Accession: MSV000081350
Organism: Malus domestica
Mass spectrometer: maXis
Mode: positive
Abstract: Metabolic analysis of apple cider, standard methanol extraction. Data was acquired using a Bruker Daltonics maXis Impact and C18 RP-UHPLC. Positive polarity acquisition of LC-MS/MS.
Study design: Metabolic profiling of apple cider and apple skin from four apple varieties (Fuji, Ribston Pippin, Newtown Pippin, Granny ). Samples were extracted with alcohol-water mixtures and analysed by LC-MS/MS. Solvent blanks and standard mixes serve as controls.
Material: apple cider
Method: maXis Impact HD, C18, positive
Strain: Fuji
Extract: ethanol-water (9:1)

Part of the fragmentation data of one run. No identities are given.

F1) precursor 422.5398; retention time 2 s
131.001 (82), 149.011 (100), 167.023 (54), 297.486 (20), 376.520 (22)

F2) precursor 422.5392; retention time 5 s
58.966 (16), 131.001 (71), 149.009 (100), 164.987 (16), 167.022 (56), 331.957 (15), 415.971 (21)

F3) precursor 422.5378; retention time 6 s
131.002 (51), 149.012 (100), 167.022 (43), 393.971 (18)

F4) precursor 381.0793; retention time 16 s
156.036 (15), 171.041 (12), 192.046 (11), 193.056 (9), 200.043 (13), 201.052 (44), 202.059 (100), 203.051 (24), 205.068 (12), 381.079 (39)

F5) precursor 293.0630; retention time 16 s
120.026 (17), 129.031 (39), 138.035 (21), 150.036 (14), 156.036 (34), 171.041 (19), 193.052 (17), 201.053 (15), 202.060 (100), 239.042 (21)

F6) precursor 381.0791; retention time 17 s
156.036 (17), 171.041 (10), 192.047 (7), 193.054 (10), 194.071 (7), 200.044 (7), 201.051 (30), 202.059 (100), 203.053 (12), 381.080 (9)

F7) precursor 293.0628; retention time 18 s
120.025 (18), 129.031 (43), 138.035 (27), 150.035 (15), 156.036 (34), 171.041 (23), 193.054 (20), 201.052 (15), 202.059 (100), 239.043 (20)

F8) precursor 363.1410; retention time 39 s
86.035 (9), 191.054 (6), 203.053 (19), 232.107 (8), 260.101 (36), 261.110 (8), 275.079 (7), 278.114 (35), 304.093 (100), 305.096 (17)

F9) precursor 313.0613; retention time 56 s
131.001 (65), 149.011 (100), 149.059 (10), 167.021 (54), 177.007 (9), 185.032 (9), 193.015 (14), 211.026 (13), 221.034 (14), 239.043 (24)

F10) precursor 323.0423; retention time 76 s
116.962 (12), 134.973 (12), 148.989 (27), 159.008 (9), 163.038 (9), 164.983 (100), 177.020 (14), 205.015 (21), 206.992 (13), 261.041 (18)

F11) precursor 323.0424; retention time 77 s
116.963 (13), 134.973 (12), 146.973 (12), 148.989 (37), 150.968 (11), 163.039 (24), 164.984 (100), 177.019 (15), 205.014 (15), 261.042 (29)

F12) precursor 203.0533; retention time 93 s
84.016 (17), 93.020 (45), 112.027 (26), 117.021 (24), 123.043 (100), 131.001 (24), 136.028 (17), 149.011 (23), 167.023 (22), 197.012 (11)

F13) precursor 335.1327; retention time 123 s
113.021 (10), 131.001 (13), 149.012 (24), 159.101 (10), 163.038 (100), 164.041 (12), 167.022 (11), 169.017 (10), 291.035 (12), 309.049 (16)

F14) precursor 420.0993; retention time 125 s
117.033 (6), 135.043 (12), 145.027 (11), 149.013 (6), 163.038 (100), 164.041 (11), 249.026 (7), 250.053 (11), 273.028 (11), 411.061 (9)

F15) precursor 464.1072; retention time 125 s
135.043 (9), 145.027 (11), 163.037 (100), 164.039 (10), 267.040 (4), 273.024 (5), 273.051 (4), 291.038 (4), 411.059 (9), 429.072 (12)

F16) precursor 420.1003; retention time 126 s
130.999 (5), 135.043 (15), 145.029 (8), 149.011 (5), 163.038 (100), 164.041 (12), 250.053 (6), 273.026 (13), 393.048 (5), 411.062 (7)

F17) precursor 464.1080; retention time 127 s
117.032 (7), 135.041 (8), 145.026 (11), 163.038 (100), 164.042 (17), 177.007 (6), 189.008 (4), 273.028 (8), 393.045 (5), 429.073 (10)

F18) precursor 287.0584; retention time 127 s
117.033 (9), 123.043 (7), 131.001 (26), 135.043 (28), 145.028 (12), 149.012 (33), 163.038 (100), 167.022 (22), 217.038 (7), 263.043 (9)

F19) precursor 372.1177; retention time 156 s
135.043 (10), 141.019 (21), 149.011 (10), 159.102 (45), 163.038 (100), 164.043 (12), 195.054 (11), 199.090 (16), 251.078 (11), 303.074 (17)

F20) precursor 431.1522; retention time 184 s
85.031 (6), 158.997 (5), 182.047 (7), 255.122 (25), 256.121 (5), 266.108 (9), 297.130 (4), 429.155 (5), 429.208 (11), 431.151 (100)

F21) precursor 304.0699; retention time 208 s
98.974 (30), 107.048 (100), 137.020 (25), 149.013 (28), 153.020 (52), 189.007 (31), 225.003 (56), 229.050 (49), 243.017 (97), 257.040 (32)

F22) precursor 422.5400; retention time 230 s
123.116 (15), 127.038 (16), 131.002 (100), 147.041 (20), 149.011 (74), 167.023 (49), 223.047 (15), 243.009 (15)

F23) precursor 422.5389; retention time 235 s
85.027 (27), 112.986 (34), 131.000 (91), 149.011 (100), 167.024 (50), 189.007 (29), 289.069 (22), 331.951 (26)

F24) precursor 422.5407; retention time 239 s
112.990 (19), 131.001 (86), 149.012 (100), 156.077 (15), 167.021 (66), 204.064 (25), 220.057 (23), 223.046 (19), 277.093 (15), 393.970 (15)

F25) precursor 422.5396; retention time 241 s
112.990 (18), 131.002 (100), 149.012 (97), 167.021 (42), 323.088 (18)

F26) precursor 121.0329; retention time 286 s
93.021 (12), 99.021 (10), 112.028 (100), 115.036 (6), 118.085 (9), 121.033 (24)

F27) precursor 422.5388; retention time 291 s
100.990 (20), 112.991 (18), 130.999 (79), 149.011 (100), 167.021 (62), 189.004 (27), 202.105 (19), 246.984 (18), 255.040 (24)

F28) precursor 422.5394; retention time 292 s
112.988 (22), 131.001 (79), 144.081 (100), 149.010 (83), 167.022 (49), 191.020 (21), 223.044 (31), 260.014 (17)

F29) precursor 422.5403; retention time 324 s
131.000 (46), 149.011 (100), 150.017 (10), 167.022 (24), 223.049 (15), 240.995 (11), 241.064 (12), 265.058 (13), 415.972 (12)

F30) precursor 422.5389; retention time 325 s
112.991 (15), 131.001 (72), 149.011 (100), 167.022 (51), 223.050 (23), 241.063 (14), 413.972 (18)
